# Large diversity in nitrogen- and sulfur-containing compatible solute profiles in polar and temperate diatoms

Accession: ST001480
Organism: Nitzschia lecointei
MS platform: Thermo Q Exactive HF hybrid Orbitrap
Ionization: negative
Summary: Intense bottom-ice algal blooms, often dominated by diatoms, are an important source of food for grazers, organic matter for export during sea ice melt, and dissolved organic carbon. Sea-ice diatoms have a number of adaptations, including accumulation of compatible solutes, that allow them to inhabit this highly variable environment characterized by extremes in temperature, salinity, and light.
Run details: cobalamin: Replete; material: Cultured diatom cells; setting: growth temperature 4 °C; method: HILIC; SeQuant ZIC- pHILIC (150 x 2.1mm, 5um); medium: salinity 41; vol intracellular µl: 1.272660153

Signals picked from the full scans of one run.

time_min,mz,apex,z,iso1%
5.21,261.097,4.3e5,-,-
5.21,227.467,1.8e5,-,-
5.23,309.113,3.5e5,-,-
5.23,73.028,1.5e5,-,-
5.23,206.163,1.2e5,-,-
5.23,277.145,1.0e5,-,-
5.24,297.153,1.1e5,-,-
5.26,114.019,1.3e5,-,-
5.27,239.140,1.2e5,-,-
5.29,114.935,5.4e5,-,-
5.29,92.024,4.3e5,-,-
5.29,65.013,3.8e5,-,-
5.29,145.051,3.5e5,-,-
5.29,68.013,3.0e5,-,-
5.29,81.045,2.2e5,-,-
5.29,121.051,2.1e5,-,-
5.29,95.024,1.9e5,-,-
5.29,136.051,1.8e5,-,-
5.29,163.062,1.7e5,-,-
5.29,124.051,1.5e5,-,-
5.33,165.074,2.6e5,-,-
5.33,88.003,1.5e5,-,-
5.35,135.050,1.6e5,-,-
5.35,88.039,9.6e4,-,-
5.37,139.032,6.5e5,-,-
5.37,159.067,1.1e5,-,-
5.37,283.637,8.2e4,-,-
5.38,61.006,1.6e5,-,-
5.43,197.043,1.7e5,-,-
5.44,126.997,7.0e5,-,-
5.44,61.036,2.6e5,-,-
5.44,167.057,1.5e5,-,-
5.47,60.958,1.5e5,-,-
5.47,100.985,1.4e5,-,-
5.47,168.050,7.6e4,-,-
5.49,227.202,1.7e5,-,-
5.49,129.055,9.7e4,-,-
5.51,114.935,5.9e5,-,-
5.57,137.940,1.3e5,-,-
5.58,60.869,6.0e5,-,-
5.58,101.023,1.4e5,-,-
5.58,146.024,1.2e5,-,-
5.60,107.035,7.5e5,-,-
5.60,109.040,6.6e5,-,-
5.60,91.029,5.3e5,-,-
5.60,132.056,5.2e5,-,-
5.60,105.045,3.8e5,-,-
5.60,133.051,2.7e5,-,-
5.61,165.019,2.1e5,-,-
5.63,91.039,2.2e5,-,-
5.66,61.004,2.4e5,-,-
5.66,117.928,1.1e5,-,-
5.69,96.008,1.0e5,-,-
5.71,160.061,3.5e5,-,-
5.71,61.027,2.5e5,-,-
5.71,152.986,9.1e4,-,-
5.71,100.039,7.6e4,-,-
5.72,80.964,7.2e5,-,-
5.72,61.010,1.5e5,-,-
5.72,60.974,1.3e5,-,-
5.72,88.003,1.1e5,-,-
5.72,147.044,6.7e4,-,-
5.74,124.990,1.8e5,-,-
5.74,61.005,1.8e5,-,-
5.74,161.045,8.0e4,-,-
5.77,91.021,1.4e5,-,-
5.78,84.008,1.9e5,-,-
5.80,118.040,2.2e5,-,-
5.80,227.469,1.4e5,-,-
5.82,171.067,2.3e5,-,-
5.83,64.000,1.3e5,-,-
5.85,92.024,6.5e5,-,-
5.85,136.051,4.6e5,-,-
5.85,68.013,4.3e5,-,-
5.85,163.062,4.2e5,-,-
5.85,105.045,3.9e5,-,-
5.85,82.029,3.5e5,-,-
5.85,148.051,3.5e5,-,-
5.85,121.051,3.2e5,-,-
5.85,123.055,3.2e5,-,-
5.85,159.067,3.2e5,-,-
5.85,95.024,3.2e5,-,-
5.85,110.035,3.2e5,-,-
5.85,122.035,3.1e5,-,-
5.85,65.997,3.0e5,-,-
5.85,186.078,3.0e5,-,-
5.85,111.055,2.9e5,-,-
5.85,99.019,2.1e5,-,-
5.85,175.062,2.1e5,-,-
5.85,107.024,1.9e5,-,-
5.85,188.093,1.3e5,-,-
5.85,114.019,1.2e5,-,-
5.86,72.992,1.3e5,-,-
5.88,88.039,9.6e4,-,-
5.91,87.008,1.1e5,-,-
5.92,277.145,1.1e5,-,-
5.94,305.680,5.1e5,-,-
5.95,324.987,2.5e5,-,-
5.95,254.882,2.1e5,-,-
5.95,252.884,1.6e5,-,-
